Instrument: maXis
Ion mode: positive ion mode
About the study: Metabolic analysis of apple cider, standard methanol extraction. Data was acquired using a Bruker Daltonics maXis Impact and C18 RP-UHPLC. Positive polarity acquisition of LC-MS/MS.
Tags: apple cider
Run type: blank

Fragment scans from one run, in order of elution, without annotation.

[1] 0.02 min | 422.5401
peaks = [
    (98.9742, 0.17),
    (131.0005, 0.74),
    (149.0126, 1.00),
    (167.0234, 0.42),
    (291.9410, 0.12),
    (297.9935, 0.10)
]

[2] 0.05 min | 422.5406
peaks = [
    (112.9925, 0.14),
    (131.0017, 1.00),
    (149.0115, 0.99),
    (167.0227, 0.41),
    (393.9683, 0.14)
]

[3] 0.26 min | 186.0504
peaks = [
    (90.9458, 0.06),
    (92.8999, 0.04),
    (93.0191, 0.04),
    (113.9630, 0.06),
    (116.9717, 0.06),
    (121.0237, 0.06),
    (131.0002, 0.05),
    (139.0345, 0.30),
    (149.0092, 0.07),
    (161.0383, 0.18),
    (163.0351, 1.00),
    (177.0115, 0.04),
    (181.0447, 0.11)
]

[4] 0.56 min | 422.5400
peaks = [
    (98.9747, 0.09),
    (112.9912, 0.10),
    (131.0010, 0.70),
    (149.0113, 1.00),
    (167.0236, 0.39),
    (393.9685, 0.21)
]

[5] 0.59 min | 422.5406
peaks = [
    (98.9755, 0.11),
    (119.0031, 0.10),
    (131.0009, 0.67),
    (149.0122, 1.00),
    (167.0225, 0.32),
    (351.9640, 0.10),
    (393.9696, 0.14),
    (415.9664, 0.09)
]

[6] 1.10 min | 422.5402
peaks = [
    (131.0030, 0.65),
    (138.9910, 0.10),
    (149.0139, 1.00),
    (167.0214, 0.43)
]

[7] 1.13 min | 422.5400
peaks = [
    (131.0006, 0.46),
    (149.0118, 1.00),
    (167.0216, 0.46),
    (377.0211, 0.13),
    (393.9685, 0.19)
]

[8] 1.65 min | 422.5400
peaks = [
    (98.9740, 0.10),
    (131.0009, 0.47),
    (134.9959, 0.09),
    (149.0124, 1.00),
    (150.0160, 0.09),
    (167.0234, 0.35)
]

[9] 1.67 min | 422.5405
peaks = [
    (118.9995, 0.11),
    (131.0006, 0.48),
    (149.0128, 1.00),
    (167.0230, 0.52),
    (185.0365, 0.09),
    (393.9835, 0.10)
]

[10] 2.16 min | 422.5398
peaks = [
    (116.9861, 0.10),
    (131.0017, 1.00),
    (134.9986, 0.14),
    (149.0119, 0.58),
    (167.0215, 0.38),
    (311.9460, 0.10),
    (413.9829, 0.10)
]

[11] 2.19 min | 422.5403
peaks = [
    (98.9747, 0.11),
    (112.9896, 0.10),
    (131.0020, 0.68),
    (149.0121, 1.00),
    (167.0239, 0.61),
    (269.9406, 0.10),
    (297.9947, 0.15),
    (413.9755, 0.11)
]

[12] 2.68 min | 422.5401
peaks = [
    (112.9912, 0.11),
    (131.0016, 0.77),
    (149.0124, 1.00),
    (167.0222, 0.43),
    (269.9343, 0.07),
    (331.9553, 0.09),
    (413.9834, 0.08),
    (415.9682, 0.10)
]

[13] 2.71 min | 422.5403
peaks = [
    (98.9748, 0.13),
    (112.9897, 0.17),
    (131.0010, 0.77),
    (149.0119, 1.00),
    (151.0074, 0.12),
    (167.0236, 0.79),
    (393.9725, 0.12)
]

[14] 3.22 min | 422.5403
peaks = [
    (98.9738, 0.08),
    (131.0021, 0.86),
    (134.9969, 0.16),
    (149.0128, 1.00),
    (167.0232, 0.76),
    (241.9556, 0.09),
    (245.0337, 0.09),
    (289.9439, 0.09),
    (351.9653, 0.13),
    (393.9845, 0.12)
]

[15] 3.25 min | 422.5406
peaks = [
    (82.9780, 0.10),
    (98.9771, 0.10),
    (112.9895, 0.16),
    (131.0015, 0.94),
    (134.9961, 0.09),
    (149.0124, 1.00),
    (167.0223, 0.67),
    (415.9770, 0.19)
]

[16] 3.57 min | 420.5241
peaks = [
    (119.0011, 0.10),
    (131.0011, 0.85),
    (145.0468, 0.14),
    (149.0118, 1.00),
    (150.0146, 0.10),
    (167.0223, 0.84),
    (287.9523, 0.10),
    (297.9850, 0.09),
    (393.9748, 0.18)
]

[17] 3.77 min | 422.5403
peaks = [
    (98.9753, 0.12),
    (100.9887, 0.09),
    (131.0020, 0.94),
    (135.0027, 0.09),
    (149.0126, 1.00),
    (150.0155, 0.09),
    (167.0232, 0.59),
    (331.9563, 0.07),
    (373.9654, 0.11),
    (393.9729, 0.11),
    (413.9767, 0.10)
]

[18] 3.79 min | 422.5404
peaks = [
    (98.9739, 0.16),
    (112.9904, 0.17),
    (116.9862, 0.08),
    (131.0005, 0.78),
    (149.0126, 1.00),
    (167.0222, 0.64),
    (189.0040, 0.08),
    (223.0505, 0.11),
    (287.9525, 0.07),
    (393.9711, 0.10),
    (415.9696, 0.08)
]

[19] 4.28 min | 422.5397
peaks = [
    (98.9756, 0.13),
    (112.9887, 0.08),
    (131.0016, 1.00),
    (132.0060, 0.12),
    (134.9941, 0.07),
    (149.0129, 0.97),
    (167.0227, 0.43),
    (175.0234, 0.07),
    (223.0496, 0.13),
    (234.9868, 0.08),
    (289.9414, 0.07),
    (319.0014, 0.09),
    (393.9678, 0.08),
    (413.9775, 0.12),
    (415.9755, 0.09)
]

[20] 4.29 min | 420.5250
peaks = [
    (112.9924, 0.16),
    (116.9839, 0.12),
    (131.0017, 0.97),
    (149.0124, 1.00),
    (167.0227, 0.88),
    (223.0484, 0.15),
    (228.9877, 0.12),
    (265.0551, 0.11),
    (413.9720, 0.14),
    (415.9817, 0.14)
]

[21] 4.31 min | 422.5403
peaks = [
    (98.9731, 0.14),
    (100.9899, 0.07),
    (112.9904, 0.13),
    (119.0008, 0.07),
    (131.0014, 0.83),
    (149.0122, 1.00),
    (153.0058, 0.07),
    (167.0239, 0.40),
    (221.0351, 0.08),
    (233.0366, 0.06),
    (239.0487, 0.07),
    (297.9900, 0.06),
    (377.0166, 0.08),
    (393.9694, 0.08),
    (415.9735, 0.09)
]

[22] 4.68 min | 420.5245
peaks = [
    (98.9734, 0.12),
    (112.9898, 0.11),
    (131.0013, 0.95),
    (149.0112, 1.00),
    (167.0220, 0.46),
    (223.0470, 0.09),
    (229.0140, 0.09),
    (318.9949, 0.09),
    (413.9716, 0.09)
]

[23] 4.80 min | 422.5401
peaks = [
    (98.9750, 0.16),
    (112.9903, 0.13),
    (131.0009, 0.75),
    (134.9951, 0.09),
    (149.0118, 1.00),
    (167.0228, 0.63),
    (205.0385, 0.08),
    (291.9361, 0.08),
    (317.9983, 0.08),
    (351.9616, 0.10),
    (415.9669, 0.13)
]

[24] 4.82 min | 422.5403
peaks = [
    (112.9904, 0.13),
    (131.0006, 0.74),
    (149.0126, 1.00),
    (167.0211, 0.41),
    (223.0488, 0.11),
    (331.9483, 0.08)
]

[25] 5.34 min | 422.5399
peaks = [
    (100.9888, 0.10),
    (131.0018, 1.00),
    (149.0110, 0.94),
    (167.0226, 0.63),
    (168.0262, 0.11),
    (393.9671, 0.14),
    (413.9807, 0.20)
]

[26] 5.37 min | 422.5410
peaks = [
    (98.9737, 0.16),
    (112.9904, 0.14),
    (119.0000, 0.13),
    (131.0008, 0.75),
    (149.0125, 1.00),
    (167.0227, 0.60),
    (223.0492, 0.17),
    (257.0403, 0.12)
]

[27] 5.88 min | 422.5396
peaks = [
    (112.9907, 0.11),
    (130.9995, 0.52),
    (134.9964, 0.09),
    (149.0130, 1.00),
    (167.0223, 0.41),
    (189.0050, 0.10),
    (223.0489, 0.11),
    (393.9707, 0.09)
]

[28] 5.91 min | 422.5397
peaks = [
    (112.9885, 0.11),
    (119.0048, 0.10),
    (131.0019, 0.48),
    (149.0122, 1.00),
    (167.0237, 0.44),
    (189.0068, 0.10),
    (223.0489, 0.13)
]

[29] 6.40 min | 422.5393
peaks = [
    (131.0026, 1.00),
    (149.0131, 1.00),
    (167.0245, 0.49),
    (297.4876, 0.18),
    (307.4893, 0.20),
    (317.5003, 0.18),
    (337.5014, 0.27),
    (376.5170, 0.23)
]

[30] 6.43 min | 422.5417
peaks = [
    (98.9738, 0.25),
    (131.0016, 0.84),
    (149.0123, 1.00),
    (167.0211, 0.36),
    (223.0549, 0.13),
    (331.9627, 0.15)
]

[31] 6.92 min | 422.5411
peaks = [
    (112.9871, 0.22),
    (131.0021, 1.00),
    (149.0126, 0.87),
    (167.0225, 0.57),
    (223.0541, 0.23)
]

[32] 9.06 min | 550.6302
peaks = [
    (203.0572, 0.05),
    (298.3465, 0.08),
    (550.6295, 1.00)
]

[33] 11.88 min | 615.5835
peaks = [
    (132.9883, 0.04),
    (135.0026, 0.18),
    (179.0291, 0.09),
    (184.9789, 0.05),
    (226.9497, 0.04),
    (615.5782, 1.00)
]

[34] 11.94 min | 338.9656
peaks = [
    (132.9862, 0.20),
    (135.0021, 1.00),
    (184.9825, 0.11),
    (203.0521, 0.21),
    (205.0691, 0.10),
    (337.1660, 0.05)
]

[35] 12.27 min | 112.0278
peaks = [
    (57.9330, 0.19),
    (59.9298, 0.28),
    (72.9358, 1.00),
    (90.9461, 0.86),
    (93.0204, 0.47),
    (97.0088, 0.61),
    (98.0064, 0.21),
    (99.9482, 0.33),
    (100.9407, 0.18),
    (101.9498, 0.57),
    (103.9453, 0.18),
    (106.0145, 0.24),
    (108.9557, 0.23)
]

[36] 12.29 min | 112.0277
peaks = [
    (57.9338, 0.32),
    (59.9295, 0.29),
    (72.9360, 0.81),
    (87.0028, 0.50),
    (90.9462, 1.00),
    (92.9492, 0.27),
    (93.0206, 0.73),
    (97.0071, 0.30),
    (98.0066, 0.82),
    (99.9479, 0.78),
    (100.9430, 0.44),
    (100.9900, 0.21),
    (102.9513, 0.26),
    (106.0132, 0.33),
    (107.0137, 0.21),
    (108.9591, 0.41)
]

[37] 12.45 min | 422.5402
peaks = [
    (112.9920, 0.13),
    (116.9869, 0.14),
    (131.0022, 0.75),
    (149.0133, 1.00),
    (164.9859, 0.11),
    (167.0230, 0.56),
    (173.8676, 0.11),
    (247.9055, 0.20),
    (252.9146, 0.15),
    (265.9147, 0.16),
    (267.9196, 0.13),
    (278.9242, 0.12),
    (290.9228, 0.11),
    (393.9706, 0.20)
]

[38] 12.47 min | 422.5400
peaks = [
    (98.9759, 0.17),
    (116.9841, 0.10),
    (119.0008, 0.20),
    (125.9875, 0.11),
    (131.0018, 1.00),
    (135.0003, 0.09),
    (149.0121, 0.86),
    (164.9851, 0.10),
    (167.0235, 0.65),
    (215.9054, 0.12),
    (225.8815, 0.12),
    (247.9067, 0.10),
    (247.9309, 0.18),
    (265.9201, 0.11),
    (267.8911, 0.10),
    (280.9182, 0.11),
    (393.9755, 0.14),
    (413.9763, 0.09),
    (415.9771, 0.10)
]
